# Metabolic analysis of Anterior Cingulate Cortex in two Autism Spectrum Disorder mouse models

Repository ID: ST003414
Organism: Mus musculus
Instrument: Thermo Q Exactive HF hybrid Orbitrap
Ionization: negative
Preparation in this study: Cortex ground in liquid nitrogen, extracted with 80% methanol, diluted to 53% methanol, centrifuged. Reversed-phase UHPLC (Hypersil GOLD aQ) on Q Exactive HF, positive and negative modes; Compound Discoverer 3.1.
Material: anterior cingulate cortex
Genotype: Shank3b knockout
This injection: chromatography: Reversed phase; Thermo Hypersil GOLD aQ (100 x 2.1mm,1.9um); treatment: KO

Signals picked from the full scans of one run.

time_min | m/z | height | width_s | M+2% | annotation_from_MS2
14.20 | 840.579 | 3.4e6 | 52 | 17 |
14.20 | 393.105 | 2.4e6 | 5 | - |
14.22 | 293.180 | 2.2e7 | 5 | 4 | C14H29O4S-
14.22 | 239.202 | 4.9e6 | 6 | - | C15H27O2-
14.22 | 223.029 | 1.7e6 | 5 | - |
14.23 | 434.238 | 2.3e6 | 5 | - |
14.25 | 619.290 | 2.3e7 | 5 | 7 |
14.25 | 271.228 | 1.0e7 | 5 | - |
14.25 | 297.244 | 6.1e6 | 6 | - |
14.26 | 568.269 | 1.0e8 | 5 | 6 |
14.26 | 410.238 | 3.6e7 | 4 | 3 |
14.26 | 510.164 | 5.6e6 | 4 | 8 |
14.26 | 685.210 | 4.8e6 | 6 | 15 |
14.26 | 684.211 | 2.9e6 | 5 | - |
14.26 | 590.252 | 2.1e6 | 5 | - |
14.26 | 343.141 | 1.9e6 | 35 | - |
14.28 | 555.274 | 1.3e7 | 5 | 7 |
14.29 | 227.202 | 1.6e8 | 5 | 1 |
14.29 | 325.218 | 6.6e6 | 5 | - |
14.29 | 531.274 | 5.8e6 | 5 | - |
14.29 | 549.403 | 3.3e6 | 4 | 9 |
14.29 | 544.269 | 3.0e6 | 5 | 8 |
14.31 | 301.218 | 2.9e7 | 5 | 2 | C20H29O2-
14.32 | 411.324 | 3.3e6 | 6 | - | C23H43N2O4-
14.32 | 360.255 | 1.6e6 | 5 | - |
14.34 | 115.921 | 2.5e7 | 4 | - |
14.34 | 277.218 | 2.3e7 | 6 | 2 |
14.34 | 219.176 | 1.2e7 | 7 | 1 |
14.34 | 269.213 | 1.4e6 | 5 | - |
14.39 | 265.218 | 1.2e6 | 6 | - |
14.42 | 297.244 | 1.3e7 | 5 | 2 |
14.42 | 552.332 | 2.5e6 | 6 | - |
14.43 | 337.206 | 1.2e7 | 5 | - |
14.43 | 437.132 | 1.5e6 | 5 | - |
14.43 | 342.266 | 1.4e6 | 5 | - |
14.45 | 253.218 | 3.3e8 | 5 | 1 |
14.45 | 339.201 | 7.8e7 | 5 | 4 |
14.45 | 524.279 | 6.1e7 | 5 | 5 |
14.45 | 439.126 | 1.0e7 | 5 | 6 |
14.45 | 575.418 | 5.8e6 | 5 | 11 |
14.45 | 335.221 | 1.3e6 | 5 | - |
14.46 | 571.290 | 9.3e6 | 4 | 5 | LPI 16:0, C25H49O12P [M-H]-
14.46 | 399.170 | 7.7e6 | 12 | 11 |
14.46 | 307.229 | 3.8e6 | 4 | - |
14.46 | 459.192 | 3.3e6 | 12 | 10 |
14.46 | 362.238 | 2.9e6 | 4 | - |
14.46 | 722.515 | 1.3e6 | 19 | - | C41H74NO7P [M-H]-
14.48 | 500.280 | 2.7e7 | 5 | 5 |
14.48 | 301.218 | 1.4e6 | 4 | - |
14.48 | 271.229 | 1.2e6 | 12 | - | C16H31O3-
14.49 | 626.348 | 1.0e7 | 5 | 8 |
14.49 | 427.159 | 6.4e6 | 5 | - |
14.50 | 772.531 | 1.5e6 | 26 | - | C45H76NO7P [M-H]-
14.50 | 727.412 | 1.4e6 | 4 | - |
14.52 | 283.244 | 2.2e7 | 4 | - | C21H31-
14.52 | 655.475 | 1.9e7 | 4 | 14 |
14.52 | 433.258 | 1.3e7 | 4 | - |
14.52 | 381.232 | 6.7e6 | 3 | - |
14.52 | 432.262 | 6.0e6 | 4 | - |
14.52 | 677.457 | 5.0e6 | 4 | - |
14.52 | 409.237 | 4.7e6 | 4 | - |
14.52 | 693.442 | 3.5e6 | 4 | 14 |
14.52 | 328.134 | 3.2e6 | 5 | - |
14.52 | 483.274 | 3.0e6 | 4 | - |
14.52 | 894.568 | 2.6e6 | 4 | - |
14.52 | 503.196 | 1.9e6 | 4 | - |
14.52 | 1040.636 | 1.3e6 | 3 | - |
14.53 | 327.233 | 2.1e9 | 4 | 3 | C22H31O2-
14.53 | 649.434 | 4.7e7 | 4 | 15 |
14.53 | 602.348 | 1.1e7 | 5 | 6 |
14.53 | 663.450 | 6.0e6 | 4 | 15 |
14.53 | 870.568 | 4.7e6 | 4 | - |
14.53 | 509.290 | 2.5e6 | 5 | - |
14.53 | 325.185 | 2.4e6 | 4 | - |
14.53 | 329.300 | 2.3e6 | 4 | - |
14.53 | 504.195 | 1.7e6 | 4 | - |
14.53 | 505.194 | 1.2e6 | 4 | - |
14.55 | 570.285 | 1.3e6 | 6 | - |
14.55 | 485.284 | 1.3e7 | 5 | 6 |
14.55 | 631.475 | 1.1e7 | 3 | 11 |
14.55 | 653.458 | 3.6e6 | 4 | - |
14.55 | 297.245 | 3.5e6 | 5 | - | C18H33O3-
14.57 | 241.218 | 2.1e7 | 5 | - |
14.57 | 409.258 | 1.1e7 | 5 | - |
14.57 | 425.259 | 4.7e6 | 5 | - |
14.57 | 301.639 | 3.5e6 | 3 | - |
14.57 | 846.568 | 2.8e6 | 4 | - |
14.57 | 479.196 | 2.5e6 | 5 | - |
14.57 | 918.484 | 1.3e6 | 25 | - |
14.58 | 303.233 | 4.1e9 | 5 | 2 |
14.58 | 607.475 | 3.9e7 | 4 | 10 |
14.58 | 639.450 | 1.0e7 | 5 | 18 |
14.58 | 403.159 | 7.4e6 | 4 | - |
14.58 | 385.237 | 6.6e6 | 5 | - |
14.58 | 305.082 | 4.4e6 | 5 | - |
14.58 | 301.401 | 4.0e6 | 5 | - |
14.58 | 851.646 | 2.6e6 | 5 | 29 |
14.58 | 302.294 | 2.3e6 | 3 | - |
14.58 | 717.427 | 2.0e6 | 5 | - |
14.58 | 967.635 | 1.8e6 | 3 | - |
14.58 | 668.444 | 1.4e6 | 5 | - |
14.58 | 724.416 | 1.4e6 | 5 | - |
14.58 | 423.275 | 1.3e6 | 5 | - |
14.59 | 625.434 | 9.8e7 | 5 | 14 |
14.59 | 629.457 | 1.1e7 | 4 | - |
14.59 | 259.243 | 6.0e6 | 4 | - |
14.59 | 304.338 | 5.5e6 | 3 | - |
14.59 | 388.254 | 4.0e6 | 5 | - |
14.59 | 968.635 | 2.8e6 | 3 | 48 |
14.59 | 480.194 | 2.7e6 | 5 | - |
14.59 | 929.624 | 1.5e6 | 4 | - |
14.59 | 697.474 | 1.4e6 | 5 | - |
14.59 | 723.417 | 1.3e6 | 5 | - |
14.59 | 1111.815 | 1.2e6 | 4 | - |
14.60 | 597.306 | 6.0e6 | 5 | - | LPI 18:1, C27H51O12P [M-H]-
14.60 | 669.442 | 5.7e6 | 6 | 15 |
14.60 | 408.262 | 5.3e6 | 6 | - |
14.60 | 305.073 | 3.5e6 | 5 | - |
14.60 | 301.410 | 3.1e6 | 5 | - |
14.60 | 683.458 | 1.6e6 | 5 | - |
14.60 | 591.464 | 1.2e6 | 6 | - |
14.61 | 304.146 | 3.5e6 | 3 | - |
14.62 | 303.131 | 7.5e6 | 3 | - |
14.62 | 469.285 | 3.0e6 | 4 | - | C22H45O8S-
14.62 | 299.259 | 1.6e6 | 5 | - |
14.62 | 723.470 | 1.2e6 | 6 | - |
14.63 | 279.233 | 4.8e8 | 4 | 2 |
14.63 | 798.568 | 1.4e6 | 3 | - |
14.63 | 605.457 | 1.3e6 | 2 | - |
14.63 | 601.434 | 1.4e7 | 4 | 13 |
14.63 | 361.237 | 1.8e6 | 4 | - |
14.63 | 615.450 | 1.5e6 | 3 | - |
14.63 | 385.258 | 1.3e6 | 4 | - |
14.65 | 509.290 | 6.5e6 | 5 | - |
14.65 | 522.285 | 5.8e6 | 5 | - | LPS 18:1, C24H46NO9P [M-H]-
14.65 | 413.186 | 3.3e6 | 29 | - |
14.65 | 513.311 | 1.6e6 | 4 | - |
14.66 | 305.249 | 6.3e6 | 4 | - |
14.66 | 301.218 | 1.5e6 | 5 | - |
14.68 | 421.119 | 3.0e6 | 11 | - |
14.69 | 381.214 | 1.5e8 | 10 | 5 |
14.69 | 321.193 | 4.0e7 | 10 | 6 |
14.69 | 335.209 | 1.7e7 | 13 | 6 | C16H31O7-
14.69 | 100.934 | 3.9e6 | 77 | - |
14.69 | 379.216 | 3.5e6 | 9 | - |
14.69 | 365.200 | 2.9e6 | 8 | 89 |
14.69 | 393.232 | 2.1e6 | 24 | - |
14.69 | 427.202 | 1.8e6 | 9 | 13 |
14.69 | 572.301 | 1.7e6 | 6 | - | C28H47NO9P-
14.69 | 419.228 | 1.3e6 | 16 | - |
14.71 | 267.234 | 2.5e7 | 6 | 1 |
14.71 | 452.280 | 7.7e6 | 6 | 4 | LPE 16:0, C21H44NO7P [M-H]-
14.71 | 123.012 | 1.8e6 | 10 | - | C3H7O3S-
14.71 | 651.451 | 1.4e6 | 4 | - |
14.72 | 329.249 | 3.8e7 | 5 | 3 |
14.72 | 473.284 | 8.4e6 | 5 | 5 | C28H42O4P-
14.72 | 866.594 | 5.2e6 | 18 | 18 | PC 38:5, C46H82NO8P [M+CH3COO]-
14.72 | 917.482 | 1.8e6 | 28 | - |
14.76 | 816.579 | 3.5e6 | 21 | 23 | PC 34:2, C42H80NO8P [M+CH3COO]-
14.77 | 580.364 | 4.5e6 | 5 | - | C28H55NO9P-
14.77 | 299.260 | 1.7e6 | 5 | - |
14.79 | 554.348 | 6.2e7 | 5 | 6 |
14.79 | 480.311 | 4.9e6 | 5 | - | C23H47NO7P-
14.79 | 409.236 | 2.3e6 | 5 | - |
14.79 | 540.332 | 1.6e6 | 5 | - |
14.79 | 570.342 | 1.3e6 | 5 | - |
14.80 | 577.434 | 3.9e6 | 8 | 12 |
14.80 | 626.279 | 1.3e6 | 6 | - |
14.82 | 305.249 | 9.4e7 | 5 | 2 |
14.82 | 750.568 | 1.7e7 | 5 | 12 |
14.82 | 337.237 | 5.4e6 | 6 | - |
14.82 | 361.258 | 5.0e6 | 5 | - |
14.82 | 256.311 | 3.4e6 | 6 | - |
14.83 | 255.233 | 2.0e9 | 5 | 1 |
14.83 | 591.450 | 1.4e7 | 4 | 12 |
14.83 | 478.295 | 6.7e6 | 5 | - | LPE 18:1, C23H46NO7P [M-H]-
14.83 | 511.474 | 6.0e6 | 4 | - |
14.83 | 317.251 | 5.9e6 | 5 | 9 |
14.83 | 533.457 | 3.8e6 | 4 | 8 | C32H62NaO4-
14.83 | 543.464 | 2.9e6 | 5 | - |
14.83 | 360.262 | 2.4e6 | 6 | - |
14.83 | 803.647 | 2.3e6 | 4 | 33 |
14.83 | 256.658 | 2.2e6 | 6 | - |
14.83 | 253.821 | 2.1e6 | 6 | - |
14.83 | 432.194 | 1.6e6 | 6 | - |
14.83 | 316.255 | 1.3e6 | 6 | - |
14.83 | 1062.813 | 1.2e6 | 6 | 23 |
14.84 | 431.196 | 2.0e6 | 6 | - |
14.84 | 256.472 | 2.0e6 | 4 | - |
14.84 | 254.003 | 1.9e6 | 4 | - |
14.85 | 528.311 | 2.8e6 | 4 | - |
14.90 | 355.265 | 4.4e6 | 5 | - |
14.92 | 580.363 | 2.1e7 | 5 | 6 | C28H55NO9P-
14.92 | 506.327 | 1.6e6 | 5 | - |
14.92 | 436.284 | 1.5e6 | 5 | - | C21H43NO6P-
14.92 | 381.175 | 1.4e6 | 7 | - |
14.92 | 435.253 | 1.3e6 | 5 | - |
14.94 | 802.599 | 5.3e6 | 5 | 11 |
14.95 | 281.249 | 1.6e9 | 5 | 2 |
14.95 | 599.322 | 9.2e6 | 5 | 7 | LPI 18:0, C27H53O12P [M-H]-
